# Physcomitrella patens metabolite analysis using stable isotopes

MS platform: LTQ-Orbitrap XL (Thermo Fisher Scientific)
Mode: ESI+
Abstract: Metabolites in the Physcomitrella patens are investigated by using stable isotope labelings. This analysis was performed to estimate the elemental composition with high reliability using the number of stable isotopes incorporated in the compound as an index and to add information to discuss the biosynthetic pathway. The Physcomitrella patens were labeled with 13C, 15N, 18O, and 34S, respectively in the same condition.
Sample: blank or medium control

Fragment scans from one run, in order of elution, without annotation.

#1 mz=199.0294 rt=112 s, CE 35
74.069 (44), 100.128 (13), 153.023 (5), 158.034 (100), 181.174 (11)

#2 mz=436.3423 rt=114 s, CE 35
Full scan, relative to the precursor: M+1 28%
389.833 (5), 390.992 (100), 392.054 (8)

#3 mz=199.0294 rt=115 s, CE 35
74.028 (41), 152.979 (4), 157.170 (4), 158.099 (100), 181.096 (12)

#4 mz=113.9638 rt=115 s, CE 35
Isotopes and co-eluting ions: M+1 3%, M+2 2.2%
55.008 (8), 70.096 (6), 72.911 (100), 78.893 (5), 86.086 (30), 96.101 (6), 97.095 (7), 99.029 (11), 103.035 (8), 104.910 (21)

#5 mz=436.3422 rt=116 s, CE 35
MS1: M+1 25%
390.956 (100), 392.131 (7)

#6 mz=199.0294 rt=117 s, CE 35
74.045 (41), 100.063 (17), 117.125 (5), 157.955 (100), 181.163 (9)

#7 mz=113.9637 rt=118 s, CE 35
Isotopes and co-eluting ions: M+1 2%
55.008 (11), 70.080 (21), 71.016 (6), 72.078 (11), 73.054 (100), 79.003 (13), 84.014 (5), 85.102 (23), 92.900 (98), 96.098 (16), 96.995 (5), 99.049 (6), 104.986 (22)

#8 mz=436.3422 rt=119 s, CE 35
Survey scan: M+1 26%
390.972 (100), 392.037 (8)

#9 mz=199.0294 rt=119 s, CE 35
74.054 (42), 100.138 (15), 117.107 (6), 157.985 (100), 181.092 (10)

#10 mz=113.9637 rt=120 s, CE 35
55.992 (8), 73.071 (100), 83.092 (10), 84.892 (5), 85.971 (24), 110.918 (16)

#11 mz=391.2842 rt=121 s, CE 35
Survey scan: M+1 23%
149.078 (100), 150.116 (4), 167.044 (23), 260.058 (7), 279.015 (32)

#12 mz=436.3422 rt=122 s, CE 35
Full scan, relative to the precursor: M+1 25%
391.131 (100)

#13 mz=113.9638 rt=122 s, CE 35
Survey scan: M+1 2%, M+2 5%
55.042 (15), 56.010 (8), 67.914 (7), 72.104 (60), 73.025 (100), 87.119 (35), 97.037 (14), 99.033 (20), 103.074 (11), 105.101 (36), 107.908 (6)

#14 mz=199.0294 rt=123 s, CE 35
74.056 (47), 100.072 (18), 153.154 (6), 157.992 (100), 163.144 (5), 181.149 (10)

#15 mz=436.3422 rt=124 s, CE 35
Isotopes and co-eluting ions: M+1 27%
390.392 (22), 391.068 (100), 392.117 (10)

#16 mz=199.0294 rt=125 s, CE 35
74.040 (41), 100.077 (14), 117.127 (5), 153.064 (4), 157.964 (100), 181.143 (12)

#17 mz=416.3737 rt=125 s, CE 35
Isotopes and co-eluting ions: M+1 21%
312.956 (5), 370.075 (24), 371.112 (100), 379.920 (4), 394.061 (4), 397.716 (26), 399.096 (8)

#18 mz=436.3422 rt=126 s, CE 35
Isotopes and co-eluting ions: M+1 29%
390.309 (17), 391.055 (100), 392.054 (7)

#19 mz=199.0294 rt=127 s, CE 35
74.052 (43), 100.086 (14), 158.023 (100), 180.990 (10)

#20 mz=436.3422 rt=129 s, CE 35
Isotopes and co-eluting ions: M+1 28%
390.947 (100), 392.100 (6)

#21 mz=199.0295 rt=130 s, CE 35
74.046 (41), 100.067 (16), 117.088 (4), 158.037 (100), 181.146 (7)

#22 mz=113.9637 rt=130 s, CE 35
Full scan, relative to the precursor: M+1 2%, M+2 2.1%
55.035 (14), 56.023 (7), 69.930 (17), 73.996 (17), 83.918 (37), 85.953 (46), 87.078 (12), 87.880 (12), 96.097 (72), 97.003 (23), 104.975 (100)

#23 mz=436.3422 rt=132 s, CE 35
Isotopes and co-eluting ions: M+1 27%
390.938 (100), 391.960 (7)

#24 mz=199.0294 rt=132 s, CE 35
100.070 (19), 153.015 (4), 158.036 (100), 181.064 (8)

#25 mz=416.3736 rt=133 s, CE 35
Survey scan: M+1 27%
259.094 (7), 326.850 (11), 327.892 (7), 369.702 (16), 371.069 (100), 375.942 (8), 388.013 (4), 392.923 (14), 395.880 (5), 397.322 (9), 398.138 (8), 399.154 (5)

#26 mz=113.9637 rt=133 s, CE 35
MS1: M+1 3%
60.062 (5), 73.059 (100), 83.104 (24), 83.947 (9), 85.089 (8), 87.119 (8), 90.977 (5), 97.062 (45), 98.950 (4), 101.897 (13), 105.104 (18), 106.052 (11)

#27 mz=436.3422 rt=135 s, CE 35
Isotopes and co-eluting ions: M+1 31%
390.212 (12), 391.011 (100)

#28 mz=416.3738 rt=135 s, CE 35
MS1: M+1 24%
290.165 (5), 324.258 (4), 356.721 (6), 370.400 (44), 371.295 (100), 374.881 (22), 398.061 (8), 399.013 (4), 400.228 (8), 407.950 (8)

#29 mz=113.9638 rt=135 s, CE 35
70.900 (6), 73.079 (100), 83.956 (15), 86.104 (18), 97.008 (18), 98.099 (4), 103.118 (9), 105.075 (16)

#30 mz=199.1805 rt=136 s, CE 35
74.069 (42), 100.072 (18), 157.963 (100), 181.157 (13)

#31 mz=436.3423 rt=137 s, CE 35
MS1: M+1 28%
390.406 (20), 391.042 (100)

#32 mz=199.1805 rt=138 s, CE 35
74.109 (37), 100.072 (12), 157.941 (100), 181.022 (11)

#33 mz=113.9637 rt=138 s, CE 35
54.999 (23), 72.075 (39), 73.017 (100), 84.965 (9), 86.059 (73), 96.098 (20), 101.090 (6), 103.108 (16)

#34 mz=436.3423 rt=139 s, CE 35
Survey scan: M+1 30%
390.964 (100), 392.050 (7)

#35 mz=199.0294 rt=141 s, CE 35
100.103 (22), 157.949 (100), 181.151 (13)

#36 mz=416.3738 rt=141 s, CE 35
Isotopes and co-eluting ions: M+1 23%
252.932 (5), 311.253 (4), 327.956 (5), 338.792 (6), 356.279 (4), 370.299 (37), 371.234 (100), 374.260 (8), 374.929 (15), 375.736 (10), 388.226 (9), 395.043 (9), 397.869 (5), 399.930 (5)

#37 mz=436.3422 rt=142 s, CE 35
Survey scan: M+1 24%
390.908 (100), 392.019 (7)

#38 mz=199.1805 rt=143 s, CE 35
74.057 (49), 100.109 (18), 153.097 (6), 158.000 (100), 181.088 (11)

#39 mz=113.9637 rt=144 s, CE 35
70.035 (21), 72.082 (20), 72.989 (100), 85.036 (8), 86.104 (28), 104.923 (30)

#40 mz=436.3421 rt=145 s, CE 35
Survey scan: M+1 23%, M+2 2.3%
390.954 (100), 392.044 (7)

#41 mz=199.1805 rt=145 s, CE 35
74.054 (45), 100.131 (16), 117.065 (6), 158.032 (100), 181.117 (10)

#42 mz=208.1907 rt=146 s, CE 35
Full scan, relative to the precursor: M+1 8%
134.168 (4), 151.193 (5), 152.144 (12), 162.064 (5), 164.181 (4), 167.049 (100), 180.047 (14), 185.035 (19), 190.087 (19), 193.116 (7)

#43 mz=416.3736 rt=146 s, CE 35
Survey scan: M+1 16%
259.113 (4), 311.015 (4), 370.180 (35), 371.116 (100), 374.698 (13), 375.825 (8), 392.103 (7), 395.914 (7), 397.876 (21), 398.766 (8), 409.831 (11)

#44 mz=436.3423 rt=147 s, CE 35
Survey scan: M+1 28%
390.405 (24), 391.076 (100), 392.066 (6)

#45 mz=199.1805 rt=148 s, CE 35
74.100 (54), 100.125 (15), 117.158 (5), 157.959 (100), 181.066 (17)

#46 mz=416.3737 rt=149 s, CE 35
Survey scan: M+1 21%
259.110 (7), 268.128 (7), 324.026 (6), 326.907 (4), 329.083 (7), 353.225 (8), 370.042 (20), 371.050 (100), 374.802 (28), 375.987 (9), 379.909 (9), 392.834 (7), 397.849 (12), 398.672 (12)

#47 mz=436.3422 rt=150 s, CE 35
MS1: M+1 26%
390.220 (13), 391.001 (100), 392.043 (8)

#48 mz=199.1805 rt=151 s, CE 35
74.052 (51), 100.088 (19), 153.153 (5), 158.106 (100), 181.077 (11)

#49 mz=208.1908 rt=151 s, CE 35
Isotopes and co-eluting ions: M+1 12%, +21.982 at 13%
138.173 (14), 151.190 (7), 152.121 (9), 161.906 (8), 167.031 (100), 180.052 (12), 185.005 (24), 187.193 (4), 191.003 (4), 193.129 (7), 198.824 (5)

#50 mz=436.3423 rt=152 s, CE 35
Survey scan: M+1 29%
390.326 (17), 391.018 (100), 392.042 (9)

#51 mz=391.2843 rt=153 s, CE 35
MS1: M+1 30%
149.087 (100), 166.986 (23), 279.039 (36)

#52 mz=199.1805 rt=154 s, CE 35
74.064 (52), 100.096 (18), 152.992 (6), 158.052 (100), 181.108 (14)

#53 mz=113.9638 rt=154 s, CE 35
70.007 (24), 72.099 (8), 73.009 (100), 79.095 (10), 82.111 (18), 82.930 (7), 86.104 (9), 96.071 (8), 96.861 (9)

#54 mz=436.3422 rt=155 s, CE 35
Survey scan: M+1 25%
390.912 (100), 392.096 (7)

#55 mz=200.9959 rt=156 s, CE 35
155.011 (45), 159.092 (13), 159.986 (100), 177.974 (4), 182.988 (30), 185.982 (8)

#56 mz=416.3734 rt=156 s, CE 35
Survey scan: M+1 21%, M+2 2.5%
310.294 (8), 324.133 (5), 329.195 (5), 369.920 (20), 371.140 (100), 374.878 (17), 375.671 (12), 377.862 (6), 397.834 (16), 406.804 (6)

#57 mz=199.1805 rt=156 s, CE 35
74.065 (49), 100.071 (16), 153.032 (4), 158.027 (100), 181.111 (14)

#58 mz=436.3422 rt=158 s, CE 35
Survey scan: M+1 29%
390.369 (14), 391.046 (100)

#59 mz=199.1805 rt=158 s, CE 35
74.046 (57), 100.073 (20), 153.094 (4), 158.120 (100), 181.200 (17)

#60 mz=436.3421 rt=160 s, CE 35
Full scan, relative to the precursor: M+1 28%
390.939 (100)

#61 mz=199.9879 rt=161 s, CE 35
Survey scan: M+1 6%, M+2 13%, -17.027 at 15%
155.025 (36), 159.087 (11), 160.047 (100), 183.046 (25), 185.931 (4)

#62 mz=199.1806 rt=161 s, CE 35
74.058 (42), 100.067 (13), 157.977 (100), 181.090 (15)

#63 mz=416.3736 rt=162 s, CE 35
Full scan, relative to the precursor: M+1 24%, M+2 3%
353.021 (8), 369.982 (19), 371.102 (100), 373.088 (4), 374.430 (14), 375.338 (11), 385.079 (4), 392.245 (5), 397.811 (10), 398.712 (10), 407.205 (8)

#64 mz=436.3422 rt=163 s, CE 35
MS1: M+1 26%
390.341 (12), 391.026 (100)

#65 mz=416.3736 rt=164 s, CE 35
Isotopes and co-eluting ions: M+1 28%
154.915 (4), 259.054 (9), 286.018 (6), 310.230 (11), 324.121 (6), 334.997 (13), 370.879 (100), 374.840 (30), 379.177 (7), 380.762 (10), 397.768 (14), 400.857 (5), 404.740 (9)

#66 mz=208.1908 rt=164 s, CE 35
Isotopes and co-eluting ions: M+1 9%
134.132 (5), 138.094 (11), 151.163 (4), 152.069 (6), 164.129 (5), 166.982 (100), 168.007 (4), 180.106 (15), 184.892 (35), 190.044 (20), 190.988 (7), 193.085 (7)

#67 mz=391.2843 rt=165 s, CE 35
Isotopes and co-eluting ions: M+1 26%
149.109 (100), 150.121 (4), 167.002 (24), 259.810 (9), 278.969 (40)

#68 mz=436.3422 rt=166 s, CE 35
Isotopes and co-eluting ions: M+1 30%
390.991 (100)

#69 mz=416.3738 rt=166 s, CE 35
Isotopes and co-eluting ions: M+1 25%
259.157 (4), 262.009 (6), 266.888 (5), 275.339 (5), 356.181 (7), 363.298 (7), 370.201 (38), 371.197 (100), 372.400 (4), 374.898 (21), 375.743 (9), 379.821 (7), 384.302 (9), 393.129 (4), 397.829 (12), 399.458 (20), 407.090 (21)

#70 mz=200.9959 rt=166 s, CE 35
155.061 (43), 159.181 (14), 160.019 (100), 182.993 (21), 185.814 (7)

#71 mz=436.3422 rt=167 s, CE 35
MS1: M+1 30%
149.125 (5), 390.474 (8), 391.347 (52), 392.127 (100), 395.198 (4), 419.113 (7)

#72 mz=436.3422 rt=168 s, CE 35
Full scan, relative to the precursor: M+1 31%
390.387 (18), 391.008 (100)

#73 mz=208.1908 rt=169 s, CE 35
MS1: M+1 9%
138.060 (8), 151.994 (15), 162.047 (10), 167.011 (100), 185.023 (31), 190.010 (12), 191.206 (7), 193.239 (4)

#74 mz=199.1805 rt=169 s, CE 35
74.072 (55), 100.113 (17), 153.070 (4), 157.956 (100), 181.155 (18)
